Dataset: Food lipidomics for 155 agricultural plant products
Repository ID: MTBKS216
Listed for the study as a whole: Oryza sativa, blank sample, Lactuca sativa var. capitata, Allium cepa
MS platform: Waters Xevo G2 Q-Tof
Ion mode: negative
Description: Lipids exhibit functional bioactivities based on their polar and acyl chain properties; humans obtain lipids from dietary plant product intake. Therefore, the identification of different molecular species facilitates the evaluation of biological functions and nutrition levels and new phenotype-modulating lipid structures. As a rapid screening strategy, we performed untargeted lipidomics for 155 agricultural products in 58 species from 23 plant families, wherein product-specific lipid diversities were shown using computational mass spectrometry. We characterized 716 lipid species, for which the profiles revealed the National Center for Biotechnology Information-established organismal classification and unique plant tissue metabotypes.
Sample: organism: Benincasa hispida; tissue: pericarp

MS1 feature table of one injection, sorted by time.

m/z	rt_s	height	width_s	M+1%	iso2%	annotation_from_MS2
777.542	227	1.4e3	7	-	-
1472.067	227	1.1e3	10	-	-
1462.053	227	7.4e2	6	-	-
736.494	230	3.0e4	6	47	12	PE 36:5, C41H72NO8P [M-H]-
824.546	230	2.7e4	8	44	-	PC 36:5, C44H78NO8P [M+HCOO]-
683.468	230	2.2e4	8	40	-	*OCC(COP(=O)(O)OC)O* with * = 2 chains, 34:3 in total, C38H69O8P [M-H]-
745.504	230	1.3e4	6	54	10	C40H75O10P [M-H]-
844.530	230	1.4e3	11	-	-
1399.027	230	8.4e2	10	-	-
959.597	232	2.3e4	6	54	-
709.483	232	1.1e4	11	42	11	*OCC(COP(=O)(O)OC)O* with * = 2 chains, 36:4 in total, C40H71O8P [M-H]-
859.538	232	3.5e3	10	44	-
847.542	232	1.0e3	10	77	-
973.620	232	8.2e2	10	-	-
976.586	234	1.5e3	11	66	-
758.501	234	1.1e3	8	-	-
985.613	236	2.5e4	10	55	19
795.528	236	6.7e3	6	43	-
742.551	236	3.7e3	6	-	-
812.523	236	1.5e3	9	-	-
761.564	236	1.1e3	7	-	-
835.537	236	9.9e2	8	49	-
800.546	238	2.9e4	6	48	17	PC 34:3, C42H78NO8P [M+HCOO]-
721.504	238	2.8e4	6	42	11	PG 32:0, C38H75O10P [M-H]-
659.469	238	1.1e3	8	-	-
712.494	239	5.8e4	7	41	9	PE 34:3, C39H72NO8P [M-H]-
821.544	239	5.4e4	6	47	18
383.354	239	2.7e4	9	28	-	C24H47O3-
838.534	239	3.7e3	8	-	-
1425.992	239	2.2e3	6	-	-
845.549	239	1.5e3	11	-	-
813.519	239	1.0e3	16	-	-
775.536	239	9.5e2	6	-	-
1468.026	239	9.1e2	9	-	-
826.563	241	1.5e4	10	45	15
700.501	241	8.8e2	8	-	-
685.485	244	2.2e4	8	40	-	C38H70O8P-
738.511	244	1.8e4	8	49	14	PE 36:4, C41H74NO8P [M-H]-
747.520	244	1.3e4	8	-	-	PG 34:1, C40H77O10P [M-H]-
962.615	245	7.2e3	4	8	-
952.584	245	8.3e2	4	-	-
688.493	247	4.0e3	8	-	-
100.934	247	8.4e2	8	-	-
987.636	248	3.0e3	4	-	-
776.547	248	2.8e3	8	49	25
852.570	248	1.2e3	5	57	-
799.550	248	9.8e2	2	-	-
1004.608	248	6.8e2	4	-	-
764.529	248	8.6e2	3	58	-
736.528	248	7.6e2	3	-	-
787.514	249	4.9e3	4	43	-
773.540	249	2.3e3	4	48	-
689.498	249	1.7e3	5	-	-
819.549	249	1.3e3	3	-	-
911.520	249	1.0e3	5	66	-
797.545	249	7.8e3	6	54	-
814.536	249	7.0e3	4	-	-
711.501	249	2.0e3	9	-	-
726.511	251	1.1e3	4	-	-
1467.064	251	7.8e2	8	128	-
1560.108	251	7.6e2	3	46	-
802.563	251	2.4e4	9	52	12
1473.086	251	2.0e3	8	59	-
661.485	251	1.1e3	7	-	-
814.439	251	6.8e2	7	-	-
714.510	253	8.3e4	5	46	11	PE 34:2, C39H74NO8P [M-H]-
1493.071	253	5.0e3	5	88	47
1430.026	253	4.7e3	5	77	44
840.555	253	4.1e3	7	49	20
339.327	253	3.1e3	4	-	-
813.533	253	2.7e3	8	-	-
397.371	253	1.5e3	6	-	-
823.561	254	2.1e4	5	57	13
937.534	254	1.3e3	5	-	-
687.498	257	1.5e3	9	-	-
749.537	260	1.5e4	5	52	9	PG 34:0, C40H79O10P [M-H]-
839.546	260	1.8e3	4	-	-
849.574	260	1.8e3	6	62	-
178.842	261	3.7e3	9	-	-
746.575	261	2.5e3	4	52	-
176.844	262	2.3e3	9	-	-
866.571	262	1.8e3	5	75	25
180.840	262	1.8e3	7	-	-
775.551	262	8.9e2	4	-	-
740.527	262	7.3e3	5	50	14	PE 36:3, C41H76NO8P [M-H]-
766.542	262	1.6e3	4	-	-
100.934	262	1.1e3	8	-	-
819.552	262	1.1e3	9	61	-
158.976	262	9.8e2	12	-	-
845.567	262	8.1e2	9	84	-
776.550	262	7.8e2	5	-	-
792.535	263	1.1e3	9	-	-
828.577	264	6.7e3	10	54	17
816.555	264	3.7e3	4	59	37
913.536	264	9.0e2	2	72	-
767.550	264	9.0e2	3	61	-
855.599	264	7.5e2	3	-	-
789.532	264	2.1e3	5	60	-
799.560	265	6.0e3	4	59	20
728.526	265	2.7e3	4	45	-
412.388	265	1.7e3	3	-	-
854.594	265	1.3e3	7	-	-
353.346	266	1.3e3	2	-	-
411.385	266	4.7e3	4	-	-
989.643	266	3.5e3	3	57	29
1006.637	267	6.9e2	3	-	-
716.520	268	2.6e3	7	40	-
1317.908	268	6.8e2	4	-	-
951.514	269	1.2e5	5	74	42
968.503	269	6.5e3	7	74	41
965.528	269	2.7e3	6	-	-
966.536	269	2.7e3	5	-	-
989.537	269	1.8e3	5	-	-
1001.545	269	1.2e3	5	-	-
1003.477	269	7.1e2	8	-	-
1065.489	270	6.0e3	6	84	52
968.508	270	5.7e3	5	84	47
990.533	270	3.0e3	7	91	53
1013.541	270	1.1e3	7	-	-
195.809	270	8.7e2	9	-	-
199.804	270	6.7e2	7	-	-
941.487	271	2.5e3	6	70	71
993.536	271	1.4e3	6	-	-
1019.507	271	8.8e2	6	69	78
1003.546	271	8.0e2	6	-	-
197.808	273	1.0e3	9	-	-
109.039	273	8.9e2	6	-	-
714.512	273	7.2e2	10	-	-
805.568	273	8.8e2	8	-	-
760.587	273	8.2e2	5	37	-
804.576	274	1.7e3	12	-	-
815.544	274	7.5e2	3	-	-
828.569	274	1.4e3	4	-	-
802.558	275	1.7e3	13	-	-
825.574	275	2.4e3	5	68	39
851.588	275	1.2e3	5	48	-
805.579	276	8.8e2	7	-	-
868.578	276	8.0e2	4	-	-
689.510	277	7.2e2	9	-	-
842.576	277	6.7e2	2	-	-
742.539	277	1.1e4	5	51	16
847.580	280	1.0e3	9	52	-
367.358	281	4.1e4	5	27	5
830.592	281	8.2e3	10	53	17	PC 36:2, C44H84NO8P [M+HCOO]-
176.843	281	1.7e3	9	-	-
735.725	281	1.4e3	4	-	-
820.567	281	1.2e3	5	49	46
467.283	281	8.7e2	4	-	-
530.197	281	8.4e2	3	-	-
581.527	282	3.5e3	4	42	10
598.515	282	2.3e3	3	42	-
180.840	282	1.1e3	13	-	-
856.611	282	7.0e2	5	61	-
856.597	283	7.5e2	7	57	-
662.447	283	6.7e2	5	-	-
109.039	284	7.1e2	7	-	-
774.602	285	1.1e4	5	46	-
952.514	286	3.1e3	5	48	-
951.514	287	2.4e3	7	-	-
841.595	287	7.8e2	4	-	-
393.375	288	2.6e3	4	27	-
850.618	289	4.6e3	5	62	47
768.554	289	1.3e3	6	-	-
860.647	289	7.6e3	5	58	16	C47H90NO12-
814.640	289	3.1e3	4	68	-
974.618	289	1.5e3	3	78	38
827.578	290	1.2e3	3	-	-
877.636	290	4.3e3	5	53	20
899.660	290	7.1e2	4	49	-
912.608	292	8.2e2	5	-	-
180.838	292	8.0e2	6	-	-
856.606	292	8.5e2	5	-	-
756.557	292	8.2e2	4	-	-
828.582	292	9.5e2	5	-	-
873.574	292	8.0e2	2	-	-
841.573	293	1.2e3	2	-	-
840.575	294	2.6e3	14	-	-
195.812	294	9.5e2	8	-	-
842.578	294	6.8e2	5	-	-
776.617	294	2.4e3	5	56	-
841.584	295	1.4e3	10	-	-
829.578	295	8.2e2	2	-	-
439.420	296	9.8e2	5	-	-
197.808	296	1.0e3	8	-	-
158.975	296	1.1e3	21	-	-
841.570	297	9.3e2	3	-	-
844.646	297	7.0e2	1	-	-
381.373	297	4.1e3	4	28	3
788.615	298	1.4e3	4	48	13
833.608	298	7.6e2	5	-	-
859.621	299	1.2e3	4	-	-
842.632	299	2.1e3	2	-	-
832.604	299	1.2e3	5	-	-
859.630	299	9.3e2	3	-	-
834.610	299	1.0e3	4	-	-
830.597	299	9.0e2	4	-	-
842.579	299	8.4e2	2	-	-
767.560	300	1.4e3	6	64	-
830.580	300	9.5e2	5	-	-
996.702	300	8.1e2	4	-	-
